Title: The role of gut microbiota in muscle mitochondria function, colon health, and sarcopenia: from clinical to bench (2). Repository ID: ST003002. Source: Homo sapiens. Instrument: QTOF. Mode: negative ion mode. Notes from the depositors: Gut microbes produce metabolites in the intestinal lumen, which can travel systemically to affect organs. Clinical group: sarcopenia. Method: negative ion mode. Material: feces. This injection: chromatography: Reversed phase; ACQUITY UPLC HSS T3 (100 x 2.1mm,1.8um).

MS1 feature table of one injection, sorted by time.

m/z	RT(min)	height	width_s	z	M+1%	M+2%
450.261	8.01	1.7e3	4	1	21	-
496.220	8.01	3.1e2	2	-	-	-
463.305	8.02	6.0e2	6	-	-	-
770.862	8.02	2.8e2	6	-	-	-
183.175	8.03	4.1e2	13	-	-	-
401.264	8.04	1.1e3	3	-	-	-
522.326	8.04	5.4e2	2	-	-	-
199.902	8.04	4.6e2	11	-	-	-
719.580	8.04	3.8e2	2	-	-	-
197.906	8.04	1.3e3	5	-	-	-
220.872	8.04	5.7e2	5	-	-	-
464.305	8.04	3.9e2	3	-	-	-
449.289	8.04	3.8e2	4	-	-	-
170.888	8.05	1.8e3	4	-	-	-
523.317	8.05	1.6e3	4	1	34	35
514.300	8.05	6.6e2	6	-	-	-
636.218	8.05	4.6e2	3	-	-	-
705.563	8.05	3.2e2	2	-	-	-
247.892	8.05	3.1e2	2	-	-	-
145.865	8.06	1.5e3	4	-	-	-
222.952	8.06	1.1e3	25	-	-	-
182.930	8.06	1.1e3	3	-	-	-
59.015	8.06	1.0e3	4	-	-	-
191.858	8.06	1.0e3	4	-	-	-
263.165	8.06	6.6e2	2	-	-	-
206.974	8.06	6.2e2	2	-	-	-
198.907	8.06	6.1e2	5	-	-	-
240.924	8.06	5.2e2	2	-	-	-
638.216	8.06	5.0e2	3	-	-	-
204.000	8.06	4.2e2	3	-	-	-
661.537	8.06	3.8e2	2	-	-	-
488.286	8.06	2.7e2	4	-	-	-
172.884	8.07	1.3e3	5	-	-	-
189.861	8.07	1.1e3	4	-	-	-
147.861	8.07	7.8e2	3	-	-	-
538.327	8.07	5.3e2	18	-	-	-
184.927	8.07	4.2e2	3	-	-	-
193.855	8.07	4.0e2	3	-	-	-
143.869	8.08	1.6e3	4	-	-	-
260.946	8.08	3.9e2	2	-	-	-
768.862	8.09	2.8e2	10	-	-	-
539.243	8.09	6.5e2	3	-	-	-
555.221	8.09	4.0e2	3	-	-	-
471.325	8.10	4.8e2	3	-	-	-
477.320	8.10	4.7e2	29	-	-	-
497.346	8.11	5.7e2	8	1	49	-
884.517	8.11	3.8e2	3	-	-	-
161.914	8.12	1.7e3	6	-	-	-
552.125	8.12	1.4e3	4	1	29	94
489.215	8.12	1.3e3	2	1	23	-
573.195	8.12	1.0e3	5	1	40	46
493.314	8.12	5.3e2	13	-	-	-
407.326	8.12	4.8e2	2	-	-	-
556.120	8.12	4.2e2	4	-	-	-
496.334	8.12	3.1e2	4	-	-	-
553.320	8.12	2.5e2	2	-	-	-
499.308	8.13	6.6e2	5	-	-	-
521.346	8.13	4.1e2	22	-	-	-
523.362	8.14	5.8e2	34	-	-	-
467.299	8.14	3.0e2	7	-	-	-
467.246	8.14	1.0e3	8	1	33	-
449.242	8.14	7.6e2	5	-	-	-
576.188	8.14	6.7e2	4	-	-	-
852.533	8.14	4.7e2	2	-	-	-
487.272	8.14	4.4e2	6	-	-	-
241.217	8.15	1.8e3	4	1	20	-
523.239	8.16	1.4e3	4	1	26	-
398.265	8.16	3.9e2	2	-	-	-
176.837	8.16	3.0e2	3	-	-	-
496.220	8.17	4.3e2	3	-	-	-
257.819	8.18	5.8e2	8	-	-	-
195.933	8.19	3.6e2	4	-	-	-
524.311	8.19	5.3e2	9	-	-	-
221.843	8.19	4.6e2	6	-	-	-
60.988	8.19	2.7e2	6	-	-	-
241.181	8.20	5.7e2	7	-	-	-
713.349	8.20	4.6e2	2	-	-	-
183.175	8.20	4.5e2	9	-	-	-
740.367	8.20	3.8e2	2	-	-	-
309.207	8.21	4.3e2	4	-	-	-
199.170	8.21	4.3e2	5	-	-	-
284.931	8.21	2.8e2	5	-	-	-
315.253	8.22	1.4e3	4	-	-	-
222.952	8.22	8.8e2	7	-	-	-
141.017	8.22	7.1e2	6	-	-	-
210.949	8.22	3.1e2	3	-	-	-
255.821	8.23	5.4e2	7	-	-	-
171.139	8.23	4.2e2	5	-	-	-
211.946	8.23	4.1e2	4	-	-	-
192.958	8.23	3.9e2	4	-	-	-
160.936	8.23	2.6e2	4	-	-	-
102.924	8.23	2.4e2	4	-	-	-
185.154	8.24	1.6e3	7	-	-	-
201.025	8.24	5.4e2	5	-	-	-
155.865	8.24	4.5e2	12	-	-	-
198.906	8.24	4.2e2	3	-	-	-
313.238	8.24	6.7e2	2	-	-	-
101.002	8.24	3.9e2	4	-	-	-
285.207	8.24	3.5e2	2	-	-	-
477.227	8.24	3.3e2	3	-	-	-
473.287	8.25	6.8e2	3	-	-	-
567.363	8.26	4.9e2	3	-	-	-
449.243	8.27	1.2e3	6	-	-	-
516.149	8.27	5.2e2	4	-	-	-
531.201	8.27	4.7e2	4	-	-	-
451.239	8.27	4.5e2	4	-	-	-
518.145	8.27	3.1e2	3	-	-	-
504.368	8.28	1.7e3	3	1	33	-
552.125	8.28	1.0e3	5	1	33	99
425.289	8.28	5.4e2	11	-	-	-
847.535	8.28	4.8e2	4	-	-	-
143.868	8.28	3.9e2	9	-	-	-
511.233	8.28	3.7e2	4	-	-	-
555.223	8.28	3.0e2	4	-	-	-
573.195	8.29	1.1e3	4	1	23	37
821.531	8.29	5.3e2	2	-	-	-
569.313	8.29	5.0e2	6	-	-	-
145.865	8.29	3.7e2	7	-	-	-
101.925	8.29	3.5e2	14	-	-	-
539.244	8.29	3.5e2	3	-	-	-
556.118	8.29	2.5e2	4	-	-	-
477.269	8.30	8.3e2	5	-	-	-
216.854	8.30	5.3e2	6	-	-	-
505.276	8.30	3.7e2	3	-	-	-
512.283	8.30	3.1e2	5	-	-	-
770.862	8.31	3.2e2	12	-	-	-
212.910	8.31	2.6e2	3	-	-	-
850.608	8.32	7.6e2	2	1	82	-
495.278	8.32	2.9e2	3	-	-	-
449.289	8.33	1.2e3	4	1	29	-
525.377	8.34	3.1e2	5	-	-	-
896.663	8.34	7.8e2	3	1	52	-
550.109	8.34	2.6e2	2	-	-	-
204.971	8.34	2.5e2	3	-	-	-
534.266	8.35	1.1e3	3	-	-	-
435.329	8.35	1.0e3	4	-	-	-
892.587	8.35	8.4e2	3	1	71	-
895.660	8.35	8.2e2	3	-	-	-
534.302	8.35	7.8e2	4	-	-	-
535.266	8.35	7.4e2	3	-	-	-
351.230	8.35	7.0e2	4	-	-	-
498.325	8.35	6.7e2	2	-	-	-
535.307	8.35	5.6e2	7	-	-	-
475.311	8.35	5.5e2	4	-	-	-
551.302	8.35	4.6e2	15	-	-	-
597.178	8.35	4.3e2	3	-	-	-
284.930	8.35	2.8e2	4	-	-	-
378.248	8.36	1.0e3	3	-	-	-
601.347	8.36	4.5e2	3	-	-	-
599.174	8.36	3.7e2	3	-	-	-
503.261	8.36	3.6e2	2	-	-	-
494.294	8.37	5.9e2	5	-	-	-
171.139	8.37	5.0e2	3	-	-	-
474.247	8.37	3.6e2	3	-	-	-
518.337	8.37	3.5e2	3	-	-	-
60.988	8.37	2.6e2	4	-	-	-
576.252	8.38	2.8e2	3	-	-	-
581.319	8.39	3.3e2	2	-	-	-
162.839	8.40	1.7e3	41	-	-	-
495.367	8.40	9.7e2	3	-	-	-
471.322	8.40	5.4e2	3	-	-	-
183.175	8.40	3.4e2	5	-	-	-
229.180	8.41	6.2e2	3	-	-	-
549.251	8.41	2.8e2	3	-	-	-
535.398	8.42	4.2e2	6	-	-	-
159.939	8.42	2.7e2	5	-	-	-
201.025	8.43	5.2e2	50	-	-	-
192.958	8.43	3.6e2	17	-	-	-
185.154	8.44	1.7e3	16	-	-	-
216.880	8.44	5.6e2	37	-	-	-
255.821	8.44	4.2e2	11	-	-	-
219.845	8.44	5.2e2	15	-	-	-
495.278	8.44	3.7e2	3	-	-	-
219.977	8.45	1.6e3	42	-	-	-
225.926	8.45	6.5e2	16	-	-	-
464.276	8.45	6.4e2	3	-	-	-
454.233	8.45	5.6e2	12	-	-	-
257.819	8.45	3.8e2	8	-	-	-
102.924	8.46	2.9e2	4	-	-	-
447.310	8.47	5.3e2	5	-	-	-
201.802	8.48	4.4e2	65	-	-	-
101.925	8.48	2.6e2	2	-	-	-
452.276	8.48	1.5e3	4	-	-	-
422.267	8.48	5.5e2	3	-	-	-
510.305	8.48	3.8e2	5	-	-	-
549.250	8.49	6.1e2	2	-	-	-
114.949	8.49	3.0e2	8	-	-	-
517.306	8.51	3.1e2	3	-	-	-
269.212	8.51	2.6e2	2	-	-	-
59.015	8.53	5.0e2	42	-	-	-
244.199	8.53	3.9e2	13	-	-	-
160.935	8.54	2.7e2	5	-	-	-
504.368	8.55	6.3e2	3	-	-	-
218.876	8.56	3.9e2	35	-	-	-
554.342	8.56	3.8e2	3	-	-	-
195.932	8.56	3.7e2	6	-	-	-
170.888	8.56	3.7e2	15	-	-	-
713.394	8.56	3.3e2	2	-	-	-
102.924	8.56	3.0e2	6	-	-	-
209.949	8.57	1.5e3	15	-	-	-
